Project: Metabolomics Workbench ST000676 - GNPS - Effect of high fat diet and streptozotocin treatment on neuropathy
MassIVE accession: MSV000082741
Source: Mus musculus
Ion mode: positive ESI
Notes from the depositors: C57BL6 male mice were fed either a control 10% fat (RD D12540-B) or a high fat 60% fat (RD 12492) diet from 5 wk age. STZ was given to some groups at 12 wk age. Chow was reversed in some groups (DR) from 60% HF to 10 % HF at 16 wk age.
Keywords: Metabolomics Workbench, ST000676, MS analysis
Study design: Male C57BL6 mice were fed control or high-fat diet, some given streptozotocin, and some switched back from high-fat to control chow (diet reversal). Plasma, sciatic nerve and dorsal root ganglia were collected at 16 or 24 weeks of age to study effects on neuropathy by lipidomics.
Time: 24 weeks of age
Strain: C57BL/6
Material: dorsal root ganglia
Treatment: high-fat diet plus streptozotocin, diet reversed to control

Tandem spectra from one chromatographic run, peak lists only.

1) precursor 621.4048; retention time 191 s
85.101 21
121.062 23
165.096 30
209.119 20
247.201 40
257.301 30
257.314 34
273.222 46
291.230 60
335.260 26
342.378 85
343.377 99
352.358 35
541.323 87
549.809 153
556.262 33
558.353 77
603.349 23
612.868 45
612.894 757
619.401 35
621.403 999

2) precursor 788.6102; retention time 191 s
184.071 76
309.213 208
310.212 197
339.279 44
383.251 61
384.256 127
402.261 51
443.272 887
444.272 999
444.326 27
504.251 57
589.386 31
603.541 762
636.512 54
636.525 40
654.500 99
654.526 32
668.524 70
727.549 51
728.545 757
728.604 39
771.585 428

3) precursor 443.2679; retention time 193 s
309.209 903
323.226 661
324.227 27
327.282 20
341.237 34
383.249 221
385.238 140
443.267 999

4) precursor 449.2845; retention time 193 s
59.062 301
104.991 35
137.019 27
307.253 38
315.221 58
315.236 45
367.282 999
389.263 267
389.302 40
431.347 30
449.288 456

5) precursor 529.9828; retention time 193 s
58.067 38
129.025 8
140.140 103
417.289 85
417.346 15
417.856 54
443.340 21
473.916 319
528.274 17
529.979 999

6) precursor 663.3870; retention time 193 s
301.139 454
385.234 999
495.276 27
551.330 25
663.383 460

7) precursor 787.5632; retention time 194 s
309.211 182
383.248 60
401.260 45
443.270 757
635.490 60
653.498 70
667.518 35
727.463 33
727.542 326
787.556 999

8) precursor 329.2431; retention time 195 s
55.055 8
57.072 7
58.072 10
69.072 13
98.985 84
107.046 27
110.114 8
135.080 14
149.098 12
163.112 9
174.991 38
176.984 7
180.186 10
250.997 23
252.991 38
255.124 35
270.141 13
310.351 25
311.308 12
311.353 43
312.298 21
329.243 999

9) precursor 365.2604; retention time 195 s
57.072 189
58.074 71
99.117 55
100.116 25
121.026 19
122.029 15
123.122 16
140.140 25
149.023 422
150.026 459
151.029 317
247.130 39
248.136 155
249.141 160
254.259 49
267.150 56
323.213 28
324.236 119
330.297 67
347.319 37
348.304 45
365.260 999

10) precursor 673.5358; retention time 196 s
270.320 33
282.317 92
283.319 149
310.314 108
311.151 23
311.315 35
311.350 41
329.242 978
367.281 265
382.223 26
389.271 29
392.350 52
467.358 21
468.370 29
548.019 23
560.060 31
656.464 102
656.507 38
673.534 999

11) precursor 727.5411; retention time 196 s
301.136 22
309.206 88
323.228 58
342.370 56
365.138 22
383.254 36
443.266 172
607.488 47
667.514 999
727.540 245

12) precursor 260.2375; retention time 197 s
54.987 11
71.956 22
98.976 364
132.079 25
133.089 66
140.001 97
146.097 25
147.103 29
158.015 13
158.995 115
159.032 124
160.112 28
200.025 35
200.057 71
219.020 9
219.051 31
219.087 9
225.147 13
232.205 9
243.158 28
243.214 9
260.237 999

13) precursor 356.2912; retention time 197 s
59.062 23
83.086 14
267.269 14
268.303 8
282.279 10
282.311 22
284.295 27
284.322 8
296.294 64
300.298 9
300.322 9
321.317 32
321.349 28
338.340 59
338.379 390
339.328 159
356.296 999

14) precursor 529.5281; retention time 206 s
256.262 999
529.528 541

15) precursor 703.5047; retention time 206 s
177.112 18
184.075 19
221.132 27
312.323 95
312.361 221
313.351 73
313.368 115
340.357 47
341.348 51
341.370 51
364.335 35
369.270 9
391.287 27
643.511 12
686.495 36
694.999 109
703.507 999

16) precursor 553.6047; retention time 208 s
184.071 25
270.315 999
553.606 146

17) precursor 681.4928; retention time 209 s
270.306 18
341.338 13
342.304 13
353.206 13
397.306 27
398.284 23
398.300 76
403.358 28
412.403 24
440.210 32
495.274 30
496.266 67
551.315 40
552.338 144
594.430 17
607.395 20
608.400 161
663.396 17
664.456 606
672.979 13
673.004 59
681.494 999

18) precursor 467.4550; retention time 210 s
59.064 24
107.084 44
208.161 91
242.282 49
280.304 53
319.191 56
363.214 60
407.285 85
408.280 85
409.356 85
409.385 96
418.340 43
432.423 197
449.372 45
449.395 22
449.447 999
450.425 206
450.439 67
450.468 89

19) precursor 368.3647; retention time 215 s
59.063 999
71.062 87
88.114 118
89.114 66
95.089 36
97.099 34
109.104 54
256.062 31
270.314 40
275.273 24
298.311 55
308.300 52
310.311 498
322.303 70
323.313 26
323.343 26
350.266 27
350.326 27
350.339 55
350.360 41
351.236 55
351.325 106

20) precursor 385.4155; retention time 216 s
88.113 999
298.311 190
367.338 29
385.416 383

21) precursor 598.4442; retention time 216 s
298.311 72
299.316 152
300.316 164
301.141 999
301.319 43
320.290 62
598.450 341

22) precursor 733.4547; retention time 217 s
135.081 25
151.074 70
184.073 32
191.142 233
207.137 148
285.153 35
298.318 28
410.158 30
410.175 21
452.212 20
508.286 35
548.231 49
586.289 47
604.290 44
642.344 119
660.350 78
660.377 46
698.415 552
716.431 999
733.459 984

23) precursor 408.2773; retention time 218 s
57.073 21
71.087 30
111.091 30
113.132 34
149.023 999
167.034 125
261.149 43
279.160 100
346.245 26
348.259 191
351.345 66
391.284 776
391.370 21
408.279 400

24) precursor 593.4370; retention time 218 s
284.293 999
296.332 343
298.306 44
310.310 96
584.929 40
593.443 189

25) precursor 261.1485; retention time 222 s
98.976 999
99.977 130
107.049 378
118.070 161
135.082 914
140.007 176
141.013 44
158.997 491
159.029 341
159.999 211
160.005 94
163.114 95
191.142 205
226.132 502

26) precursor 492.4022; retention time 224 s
59.063 25
101.072 25
102.127 999
149.023 31
251.061 23
307.128 38
362.201 92
363.174 58
363.196 65
391.285 21
391.293 36
419.228 22
419.255 166
433.257 30
475.266 31
475.315 312
490.834 24
492.407 774

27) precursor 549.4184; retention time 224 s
57.068 30
89.061 47
133.081 44
133.089 23
177.112 40
204.979 138
265.006 32
270.281 168
270.311 390
270.326 169
271.288 82
271.317 380
317.105 332
377.115 58
377.143 77
408.385 40
489.253 690
491.429 44
507.259 134
531.492 92
540.894 260
549.414 999

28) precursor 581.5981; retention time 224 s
88.111 67
125.107 693
256.294 57
270.321 205
272.298 59
284.285 120
284.297 45
284.331 90
298.313 999
298.343 92
301.136 289
301.158 139
302.143 433
303.140 301
303.166 155
312.323 535
545.324 42
581.598 129

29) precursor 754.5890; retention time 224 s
297.330 24
298.314 420
298.346 999
345.152 27
401.223 174
457.286 466
458.294 65
459.313 31
752.138 21

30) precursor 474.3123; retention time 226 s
289.097 56
345.162 176
401.224 795
457.287 999
474.312 111

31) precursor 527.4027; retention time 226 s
59.063 38
71.061 105
89.059 20
133.085 55
133.107 15
177.109 29
191.138 12
199.125 19
221.130 40
309.196 15
379.097 13
384.241 16
392.745 17
467.030 14
467.133 19
469.473 75
509.379 25
510.413 39
518.889 218
518.909 48
520.334 15
527.401 999

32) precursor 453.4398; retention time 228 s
59.063 236
88.112 16
155.089 5
239.141 12
366.336 12
393.079 12
395.374 7
413.264 85
435.317 8
435.414 65
435.442 13
436.276 34
436.346 8
436.369 59
451.848 36
453.444 999

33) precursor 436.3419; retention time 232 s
57.070 21
59.064 14
101.107 19
113.132 21
149.022 364
163.111 14
167.030 69
235.054 12
249.209 25
251.049 29
261.039 42
261.147 38
278.200 27
279.148 18
279.169 51
377.100 39
377.135 60
391.287 511
401.287 16
419.240 76
419.373 62
436.341 999

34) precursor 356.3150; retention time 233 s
55.059 46
59.063 645
88.112 37
97.100 48
185.128 44
241.220 40
254.282 92
267.997 74
268.302 74
296.334 101
298.313 123
303.299 85
310.316 57
311.951 46
314.306 281
314.336 69
321.314 233
338.312 195
338.341 460
338.370 90
339.326 999
356.316 562

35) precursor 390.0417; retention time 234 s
57.072 130
100.113 115
101.056 145
111.091 121
129.053 414
130.059 164
149.021 445
150.023 129
167.039 248
229.145 174
260.199 139
268.277 141
297.281 298
307.171 101
349.048 161
349.068 161
355.240 217
355.289 868
372.327 999
373.234 834
373.308 111
373.332 333

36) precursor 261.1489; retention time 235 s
54.985 57
59.063 39
98.973 999
99.979 500
107.053 114
139.996 256
141.001 191
149.020 124
158.993 128
159.003 64
159.033 347
159.997 279
160.032 172
178.961 34
200.960 108
201.022 252
201.060 384
220.056 75
226.175 115
261.149 589

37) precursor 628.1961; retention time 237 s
207.031 56
223.057 144
223.072 69
266.998 137
268.983 27
281.049 122
281.065 34
284.333 323
297.086 82
341.020 232
355.072 939
355.219 106
371.102 999
389.117 38
429.093 69
429.112 45
445.116 209
453.357 101
463.961 28
593.153 26
611.433 32
628.198 879

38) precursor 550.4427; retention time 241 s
205.089 21
272.295 999
284.331 114
490.254 45
532.439 28
550.446 388

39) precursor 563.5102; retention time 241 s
284.331 865
285.335 999

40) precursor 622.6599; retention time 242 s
284.331 999
285.335 488
338.341 54
339.351 56

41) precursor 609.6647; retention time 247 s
284.331 999
285.335 35
326.341 286
609.666 283

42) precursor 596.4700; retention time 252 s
284.331 999
285.335 343
298.311 25
299.315 26
596.471 139

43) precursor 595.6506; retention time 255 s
284.331 999
285.333 27
298.305 23
595.642 70

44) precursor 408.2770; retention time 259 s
71.087 29
113.133 27
149.022 999
167.033 151
261.148 44
279.159 106
349.326 27
391.284 732

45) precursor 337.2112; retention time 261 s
59.063 999
254.154 28
279.091 76
320.300 36
337.212 618

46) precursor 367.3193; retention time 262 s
88.112 999
89.074 22
89.117 368
110.060 38
169.094 26
255.229 27
263.014 33
280.088 73
297.339 65
322.311 98
349.327 184
349.357 60

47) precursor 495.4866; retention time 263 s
163.150 5
208.165 8
210.182 8
268.306 5
284.349 6
296.326 12
301.135 11
348.333 12
349.321 22
408.371 16
413.269 162
434.478 8
436.410 5
437.415 16
437.438 6
459.443 6
460.461 17
477.482 228
478.461 53
495.489 999

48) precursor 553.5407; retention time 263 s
210.186 22
284.342 46
477.472 171
478.468 28
495.492 999
536.458 49
536.480 34
553.534 148

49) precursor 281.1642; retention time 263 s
121.030 49
122.034 40
123.034 46
149.023 584
150.026 904
151.028 999
205.085 44
206.090 83
207.090 193
281.164 271

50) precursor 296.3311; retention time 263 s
121.029 31
149.023 999
205.085 179
279.159 171
296.331 89

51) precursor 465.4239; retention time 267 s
59.063 171
74.098 104
104.997 25
109.105 26
121.094 54
127.092 55
135.077 57
149.017 15
149.061 105
301.129 43
301.145 192
338.343 68
344.014 91
348.316 184
407.374 75
412.280 50
424.255 101
465.424 999

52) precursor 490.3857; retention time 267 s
88.113 67
100.113 999
282.311 179
417.244 291
427.257 74
473.312 840

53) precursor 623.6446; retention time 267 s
270.323 25
271.320 21
284.283 22
284.331 356
285.170 62
285.291 35
285.334 319
286.273 21
286.309 999
286.344 56
312.327 151
338.345 76
340.359 135
352.254 41
588.475 26
606.474 154
623.650 415

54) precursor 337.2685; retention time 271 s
57.074 36
59.063 999
95.083 23
97.098 35
100.043 24
123.112 27
123.124 40
125.139 54
135.118 28
149.132 58
163.154 31
177.168 64
205.200 51
233.232 165
254.251 57
279.092 300
279.270 20
303.299 460
319.222 21
321.318 530
337.267 237

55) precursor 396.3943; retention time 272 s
59.063 898
321.313 36
338.342 224
396.396 999

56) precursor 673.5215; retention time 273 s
184.073 280
335.122 16
336.124 19
336.284 19
336.324 141
336.360 19
338.334 29
338.346 6
339.345 13
348.327 26
354.415 7
360.324 17
376.265 13
548.029 8
673.529 999

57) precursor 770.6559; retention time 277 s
296.332 25
297.333 28
298.312 999
298.344 470
305.130 24
361.194 188
417.254 284
473.320 608
474.322 59
475.326 62

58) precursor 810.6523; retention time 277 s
338.347 28
338.378 69
361.193 170
417.256 287
473.319 999
810.657 510

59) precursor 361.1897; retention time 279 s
155.025 28
173.037 14
249.067 456
305.131 305
320.293 29
344.314 10
361.194 999

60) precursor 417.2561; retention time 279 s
249.069 262
305.131 347
361.195 999
417.256 896
